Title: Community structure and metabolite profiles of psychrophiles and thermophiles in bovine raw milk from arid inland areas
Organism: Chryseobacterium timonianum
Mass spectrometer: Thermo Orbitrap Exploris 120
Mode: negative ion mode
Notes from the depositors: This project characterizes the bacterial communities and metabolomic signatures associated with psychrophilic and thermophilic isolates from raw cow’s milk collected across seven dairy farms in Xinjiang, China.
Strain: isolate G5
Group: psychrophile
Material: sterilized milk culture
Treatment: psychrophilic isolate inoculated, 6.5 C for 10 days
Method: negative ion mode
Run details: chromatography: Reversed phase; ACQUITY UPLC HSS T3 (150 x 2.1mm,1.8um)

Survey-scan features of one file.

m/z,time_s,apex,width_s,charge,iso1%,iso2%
446.3490,383,7.1e4,24,-,-,-
509.1702,383,6.3e4,20,-,-,-
890.1967,383,6.0e4,5,-,-,-
979.6709,383,5.5e4,2,-,-,-
821.6328,383,5.4e4,7,-,-,-
171.1028,383,4.6e4,3,-,-,-
615.1445,384,9.6e4,27,-,-,-
629.5189,384,7.5e4,1,-,-,-
767.1132,384,7.2e4,8,-,-,-
552.3105,384,6.7e4,18,-,-,-
734.6081,384,6.3e4,10,-,-,-
329.1092,384,6.0e4,21,-,-,-
856.6625,384,5.1e4,3,-,-,-
842.5899,384,4.9e4,7,-,-,-
257.0695,384,4.2e4,3,-,-,-
845.1525,384,4.0e4,1,-,-,-
115.9209,384,1.4e5,47,-,-,-
471.3485,384,1.3e5,2,-,-,-
328.1134,384,1.2e5,22,-,-,-
925.1142,384,1.1e5,3,-,-,-
623.4535,384,7.6e4,12,-,-,-
446.2477,384,4.6e4,5,-,-,-
843.1541,384,1.1e5,2,-,-,-
327.2543,384,7.3e4,12,-,-,-
730.5771,384,6.4e4,17,-,-,-
100.9611,384,5.9e4,7,-,-,-
563.3364,384,5.7e4,4,-,-,-
535.0087,385,1.6e5,3,-,-,-
269.2488,385,1.4e5,10,-,-,-
481.2222,385,9.7e4,17,-,-,-
957.1828,385,6.8e4,3,-,-,-
616.1409,385,6.1e4,5,-,-,-
419.3302,385,5.9e4,24,-,-,-
107.3590,385,4.1e4,1,-,-,-
777.1672,385,1.1e5,3,-,-,-
537.0059,385,9.3e4,3,-,-,-
506.2435,385,7.9e4,17,-,-,-
527.0920,385,6.5e4,7,-,-,-
743.5446,385,6.1e4,10,-,-,-
671.0816,385,5.9e4,3,-,-,-
510.1015,385,5.3e4,3,-,-,-
665.1029,385,4.9e4,1,-,-,-
714.6253,385,4.7e4,3,-,-,-
241.0392,385,7.5e4,4,-,-,-
138.0198,385,4.8e4,3,-,-,-
923.2054,385,4.3e4,2,-,-,-
588.1267,385,1.2e5,33,-,-,-
562.2253,385,5.3e4,4,-,-,-
740.5240,385,4.8e4,5,-,-,-
859.1901,385,4.3e4,5,-,-,-
526.0916,386,1.5e5,35,-,-,-
480.2266,386,8.5e4,13,-,-,-
954.2085,386,6.1e4,4,-,-,-
415.3218,386,5.8e4,5,-,-,-
445.0851,386,5.7e4,2,-,-,-
303.2332,386,5.7e4,3,-,-,-
931.7235,386,5.2e4,4,-,-,-
182.9887,386,4.1e4,3,-,-,-
513.3594,386,9.7e4,2,-,-,-
409.2622,386,8.1e4,2,-,-,-
701.5321,386,7.2e4,4,-,-,-
989.1265,386,6.9e4,2,-,-,-
528.1831,386,6.0e4,2,-,-,-
759.5194,386,5.3e4,3,-,-,-
675.4920,386,5.2e4,2,-,-,-
225.0255,386,5.0e4,2,-,-,-
501.0719,386,1.5e5,24,-,-,-
841.1786,386,8.5e4,3,-,-,-
745.6357,386,5.4e4,8,-,-,-
270.2158,386,5.3e4,3,-,-,-
101.9121,386,5.1e4,2,-,-,-
776.5494,386,5.1e4,3,-,-,-
742.1493,387,1.5e5,3,-,-,-
907.1686,387,7.5e4,2,-,-,-
397.3689,387,6.8e4,15,-,-,-
714.1297,387,4.2e4,4,-,-,-
423.2178,387,1.6e5,8,-,-,-
371.0662,387,7.2e4,3,-,-,-
922.6909,387,4.3e4,3,-,-,-
463.0958,387,7.6e4,7,-,-,-
797.0884,387,7.4e4,3,-,-,-
565.3485,387,9.6e4,20,-,-,-
649.1430,387,8.0e4,4,-,-,-
816.5731,387,5.8e4,22,-,-,-
850.6011,387,5.3e4,4,-,-,-
537.3473,387,5.1e4,2,-,-,-
381.3373,387,4.9e4,5,-,-,-
638.2876,387,4.6e4,3,-,-,-
412.2494,388,1.7e5,2,-,-,-
599.0211,388,1.3e5,2,-,-,-
649.0217,388,1.0e5,1,-,-,-
726.5033,388,8.9e4,7,-,-,-
998.1990,388,8.8e4,1,-,-,-
701.4820,388,7.5e4,7,-,-,-
835.6192,388,7.2e4,18,-,-,-
717.5273,388,6.1e4,4,-,-,-
730.5771,388,6.1e4,11,-,-,-
601.0185,388,5.4e4,1,-,-,-
930.6094,388,5.3e4,9,-,-,-
905.5414,388,5.1e4,11,-,-,-
422.0794,388,4.9e4,1,-,-,-
733.3614,388,4.8e4,6,-,-,-
171.1028,388,4.7e4,3,-,-,-
455.2296,388,4.4e4,5,-,-,-
643.2676,388,4.3e4,3,-,-,-
800.4122,388,8.8e4,6,1,66,-
738.5075,388,6.4e4,11,-,-,-
648.4697,388,5.3e4,3,-,-,-
776.5485,389,4.5e4,1,-,-,-
453.1129,389,4.1e4,3,-,-,-
355.2277,389,7.6e4,2,-,-,-
669.0860,389,5.0e4,11,-,-,-
806.1611,389,1.6e5,4,-,-,-
509.3524,389,4.8e4,1,-,-,-
799.4095,389,1.4e5,6,-,-,-
366.2438,389,7.0e4,1,-,-,-
779.1429,389,6.7e4,5,-,-,-
855.5965,389,4.6e4,3,-,-,-
969.2020,390,6.5e4,2,-,-,-
708.1509,390,5.9e4,5,-,-,-
722.5099,390,5.3e4,6,-,-,-
713.1566,390,8.2e4,4,-,-,-
100.2463,390,7.7e4,6,-,-,-
121.0296,390,7.5e4,25,-,-,-
861.1017,390,7.1e4,4,-,-,-
889.0968,390,1.0e5,4,-,-,-
956.1881,390,9.7e4,4,-,-,-
843.1548,390,9.0e4,4,-,-,-
262.1813,390,7.2e4,2,-,-,-
701.5333,390,6.3e4,2,-,-,-
141.9239,390,6.1e4,3,-,-,-
734.6082,390,6.0e4,6,-,-,-
984.2112,390,5.7e4,4,-,-,-
857.1751,390,5.6e4,2,-,-,-
744.5534,390,5.1e4,4,-,-,-
395.0606,390,5.1e4,3,-,-,-
842.5908,390,5.0e4,5,-,-,-
471.3841,390,4.7e4,4,-,-,-
370.3409,391,6.1e4,18,-,-,-
482.3335,391,5.8e4,7,-,-,-
539.0753,391,4.6e4,2,-,-,-
774.5362,391,4.2e4,3,-,-,-
455.2294,391,4.2e4,2,-,-,-
870.1727,391,1.5e5,4,1,49,-
324.1971,391,8.2e4,1,-,-,-
244.9856,391,6.1e4,12,-,-,-
728.5249,391,6.1e4,20,-,-,-
874.2096,391,5.3e4,4,-,-,-
270.2159,391,5.2e4,2,-,-,-
658.3676,391,5.0e4,3,-,-,-
777.1669,392,1.2e5,3,-,-,-
957.1828,392,1.1e5,5,-,-,-
925.1136,392,9.5e4,3,-,-,-
107.3590,392,8.1e4,5,-,-,-
769.1142,392,6.3e4,7,-,-,-
827.5641,392,6.2e4,6,-,-,-
794.5482,392,5.6e4,4,-,-,-
643.2681,392,5.2e4,1,-,-,-
848.5941,392,5.1e4,2,-,-,-
182.9888,392,4.4e4,2,-,-,-
927.6869,392,4.0e4,1,-,-,-
907.1680,392,7.4e4,3,-,-,-
807.5921,392,4.9e4,3,-,-,-
775.3623,392,4.2e4,3,-,-,-
708.5291,392,4.2e4,3,-,-,-
775.0498,392,1.4e5,3,-,-,-
627.5034,392,1.4e5,2,1,32,-
674.1110,392,1.1e5,26,1,57,-
989.1264,392,6.7e4,2,-,-,-
543.1359,392,5.5e4,1,-,-,-
554.3377,393,8.6e4,33,-,-,-
101.9121,393,6.7e4,3,-,-,-
241.0391,393,5.7e4,1,-,-,-
841.1803,393,1.5e5,3,-,-,-
614.1450,393,1.5e5,29,-,-,-
283.2282,393,1.4e5,5,-,-,-
839.0619,393,9.0e4,2,-,-,-
381.3375,393,5.8e4,7,-,-,-
837.0667,393,1.1e5,2,-,-,-
762.5325,393,4.5e4,2,-,-,-
463.0958,394,9.3e4,3,-,-,-
717.1593,394,7.3e4,20,-,-,-
971.1812,394,6.8e4,2,-,-,-
717.5265,394,6.1e4,2,-,-,-
929.6959,394,5.8e4,3,-,-,-
171.1028,394,4.8e4,6,-,-,-
233.9885,394,8.4e4,2,-,-,-
395.0603,394,6.1e4,2,-,-,-
109.0247,394,5.9e4,2,-,-,-
571.1124,394,5.5e4,2,-,-,-
773.2222,394,4.6e4,6,-,-,-
905.1915,394,1.4e5,3,1,39,-
441.2036,394,1.2e5,3,-,-,-
998.1985,394,9.2e4,3,-,-,-
395.2656,394,6.1e4,12,-,-,-
902.5226,394,5.0e4,3,-,-,-
816.5720,394,4.8e4,5,-,-,-
519.2587,394,4.4e4,2,-,-,-
319.2284,394,1.5e5,2,-,-,-
525.1993,394,7.2e4,2,-,-,-
920.2031,394,6.4e4,10,-,-,-
664.1614,394,5.4e4,6,-,-,-
658.3673,394,4.9e4,2,-,-,-
529.1425,395,1.4e5,2,1,42,-
901.0816,395,1.2e5,3,-,-,-
657.1926,395,1.1e5,24,-,-,-
282.2522,395,9.5e4,28,-,-,-
531.4455,395,7.9e4,2,-,-,-
471.1732,395,7.9e4,2,-,-,-
903.0751,395,6.3e4,2,-,-,-
244.9856,395,6.0e4,6,-,-,-
657.1208,395,6.0e4,10,-,-,-
513.1745,395,5.4e4,2,-,-,-
855.5972,395,4.5e4,3,-,-,-
328.2938,395,4.1e4,2,-,-,-
886.1671,395,6.3e4,2,-,-,-
138.0198,395,5.3e4,5,-,-,-
661.2762,395,5.1e4,5,-,-,-
771.5659,395,3.9e4,2,-,-,-
969.2043,396,1.0e5,4,-,-,-
311.2230,396,6.5e4,3,-,-,-
708.1507,396,5.5e4,6,-,-,-
524.3328,396,4.9e4,2,-,-,-
172.9580,396,4.7e4,4,-,-,-
778.5618,396,8.1e4,3,-,-,-
762.4027,396,6.2e4,6,-,-,-
125.9291,396,6.2e4,6,-,-,-
410.2057,396,4.4e4,5,-,-,-
965.0869,396,7.4e4,2,-,-,-
346.1448,396,6.6e4,2,-,-,-
715.2920,396,6.5e4,2,-,-,-
633.1693,396,5.8e4,6,-,-,-
500.0728,396,5.5e4,2,-,-,-
675.1119,396,5.4e4,4,-,-,-
447.0838,397,1.4e5,40,-,-,-
100.1349,397,1.2e5,6,-,-,-
307.1225,397,8.1e4,4,-,-,-
616.1426,397,6.8e4,13,-,-,-
389.0763,397,6.6e4,1,-,-,-
658.3680,397,6.6e4,2,-,-,-
151.0150,397,6.6e4,14,-,-,-
509.1703,397,6.1e4,5,-,-,-
722.5088,397,6.0e4,6,-,-,-
490.2556,397,1.0e5,11,-,-,-
950.1788,397,9.4e4,2,-,-,-
339.2905,397,8.4e4,6,-,-,-
578.2140,397,6.3e4,5,-,-,-
521.1746,397,4.9e4,2,-,-,-
978.7542,397,4.8e4,2,-,-,-
410.2467,397,4.1e4,3,-,-,-
620.2768,397,3.9e4,3,-,-,-
471.3484,397,1.1e5,3,-,-,-
377.3049,397,1.3e5,20,-,-,-
781.0946,397,5.2e4,2,-,-,-
806.1605,397,4.9e4,3,-,-,-
537.3473,397,4.9e4,4,-,-,-
107.3589,397,3.7e4,2,-,-,-
589.1231,398,1.6e5,50,-,-,-
778.3921,398,5.9e4,6,-,-,-
415.3218,398,4.4e4,5,-,-,-
693.1344,398,7.5e4,15,-,-,-
383.0711,398,7.3e4,15,-,-,-
446.2472,398,6.6e4,6,-,-,-
623.2574,398,6.4e4,6,-,-,-
396.3929,398,6.0e4,8,-,-,-
213.1861,398,5.1e4,3,-,-,-
671.0827,398,4.9e4,2,-,-,-
941.7354,398,4.1e4,2,-,-,-
664.3059,398,4.9e4,4,-,-,-
209.0670,398,4.3e4,3,-,-,-
841.1794,399,5.4e4,2,-,-,-
907.1876,399,5.1e4,3,-,-,-
821.3696,399,4.9e4,2,-,-,-
121.9997,399,4.6e4,3,-,-,-
348.2757,399,5.6e4,3,-,-,-
716.1591,399,1.4e5,14,-,-,-
711.1327,399,5.3e4,3,-,-,-
939.1959,399,4.8e4,2,-,-,-
632.1707,399,1.2e5,18,-,-,-
107.2475,399,1.0e5,5,-,-,-
856.1983,399,9.1e4,5,-,-,-
481.2222,399,7.2e4,7,-,-,-
718.1575,399,6.9e4,7,-,-,-
346.2752,399,6.3e4,1,-,-,-
643.2684,399,5.9e4,4,-,-,-
563.2224,399,5.8e4,4,-,-,-
234.1502,400,1.3e5,2,-,-,-
515.3542,400,7.7e4,5,-,-,-
657.1208,400,5.8e4,5,-,-,-
101.0246,400,4.9e4,2,-,-,-
901.1423,400,4.7e4,3,-,-,-
374.2914,400,1.1e5,3,-,-,-
172.9581,400,5.7e4,2,-,-,-
445.2462,400,1.8e5,25,-,-,-
697.4464,400,7.3e4,2,-,-,-
920.2104,401,1.0e5,4,-,-,-
901.0798,401,9.4e4,4,-,-,-
137.8920,401,1.7e5,33,-,-,-
921.1869,401,1.7e5,6,2,75,-
889.1816,401,1.0e5,3,-,-,-
263.9991,401,9.9e4,2,-,-,-
767.1132,401,6.0e4,10,-,-,-
704.5264,401,5.6e4,3,-,-,-
327.2543,401,1.3e5,7,-,-,-
381.3373,401,8.7e4,5,-,-,-
265.9962,401,8.3e4,1,-,-,-
658.1902,401,7.5e4,15,-,-,-
239.1291,401,6.7e4,34,-,-,-
733.3618,401,5.7e4,9,-,-,-
553.1437,401,5.4e4,3,-,-,-
471.3484,401,8.7e4,2,-,-,-
669.0861,401,5.9e4,2,-,-,-
551.1951,401,5.7e4,3,-,-,-
239.0674,402,8.5e4,24,-,-,-
984.2223,402,7.9e4,3,-,-,-
597.3147,402,7.5e4,10,-,-,-
861.6402,402,6.0e4,5,-,-,-
934.1866,402,5.9e4,4,-,-,-
161.9138,402,1.1e5,55,-,-,-
417.2282,402,9.1e4,2,-,-,-
409.4056,402,7.0e4,2,-,-,-
801.5764,402,4.8e4,3,-,-,-
953.6959,402,1.1e5,3,-,-,-
408.2182,402,8.6e4,20,-,-,-
618.4417,402,7.7e4,2,-,-,-
590.1235,402,7.3e4,27,-,-,-
850.6005,402,7.1e4,3,-,-,-
875.6745,402,6.9e4,8,-,-,-
889.6837,402,6.7e4,3,-,-,-
662.4737,403,1.8e5,12,-,-,-
150.0093,403,1.2e5,2,-,-,-
689.6065,403,8.9e4,8,-,-,-
930.7042,403,8.5e4,4,-,-,-
372.1585,403,8.3e4,15,-,-,-
451.3119,403,8.1e4,4,-,-,-
151.0067,403,7.7e4,1,-,-,-
719.6171,403,7.1e4,2,-,-,-
531.1187,403,6.8e4,3,-,-,-
211.0465,403,9.4e4,2,-,-,-
693.1350,403,8.9e4,7,-,-,-
807.5916,403,7.9e4,7,-,-,-
820.5648,403,1.6e5,10,-,-,-
653.4214,403,1.2e5,1,-,-,-
424.4246,403,6.4e4,2,-,-,-
861.6409,403,1.2e5,3,-,-,-
323.1717,404,1.1e5,3,-,-,-
821.6325,404,9.0e4,6,-,-,-
690.6006,404,7.8e4,4,-,-,-
475.3472,404,1.3e5,1,-,-,-
775.5489,404,1.0e5,3,-,-,-
701.6134,404,8.2e4,3,-,-,-
527.3183,404,8.1e4,46,-,-,-
849.5983,404,1.5e5,12,-,-,-
508.2825,404,1.3e5,2,-,-,-
112.9858,404,9.6e4,72,-,-,-
762.5331,404,9.1e4,3,-,-,-
533.3159,404,8.9e4,3,-,-,-
516.2193,404,8.1e4,4,-,-,-
824.5788,405,1.7e5,11,-,-,-
544.2811,405,1.2e5,5,-,-,-
725.6140,405,1.2e5,7,-,-,-
707.1498,405,1.1e5,12,-,-,-
601.5247,405,1.1e5,7,-,-,-
955.7209,405,1.0e5,3,-,-,-
763.5763,405,1.0e5,4,-,-,-
650.0905,405,9.5e4,28,-,-,-
323.0215,405,9.4e4,3,-,-,-
682.5127,405,8.6e4,4,-,-,-
776.3655,405,6.7e4,2,-,-,-
508.3503,405,1.4e5,34,-,-,-
955.1858,405,1.3e5,3,-,-,-
537.3277,405,1.3e5,1,-,-,-
393.2782,405,1.1e5,4,-,-,-
134.8655,405,8.6e4,2,-,-,-
408.2184,405,8.5e4,1,-,-,-
763.4023,405,8.5e4,3,-,-,-
812.3409,405,8.4e4,5,-,-,-
641.1997,405,8.4e4,5,-,-,-
239.1292,405,8.3e4,4,-,-,-
389.2546,405,1.4e5,2,-,-,-
828.5764,405,1.4e5,12,-,-,-
655.3900,405,1.1e5,1,-,-,-
125.9290,405,8.5e4,8,-,-,-
754.5796,405,7.5e4,3,-,-,-
985.1992,406,1.8e5,4,-,-,-
588.4314,406,1.6e5,3,-,-,-
351.2212,406,1.1e5,2,-,-,-
943.5684,406,9.5e4,3,-,-,-
701.5334,406,1.0e5,10,-,-,-
439.4160,406,1.3e5,14,-,-,-
778.3923,406,8.5e4,2,-,-,-
903.5914,407,1.2e5,4,-,-,-
717.5274,407,1.2e5,7,-,-,-
313.2752,407,1.1e5,4,-,-,-
598.1335,407,9.5e4,3,-,-,-
140.9863,407,8.4e4,8,-,-,-
439.2160,407,1.4e5,2,-,-,-
225.1862,407,1.0e5,1,-,-,-
657.1208,407,9.6e4,5,-,-,-
835.6186,407,1.6e5,16,-,-,-
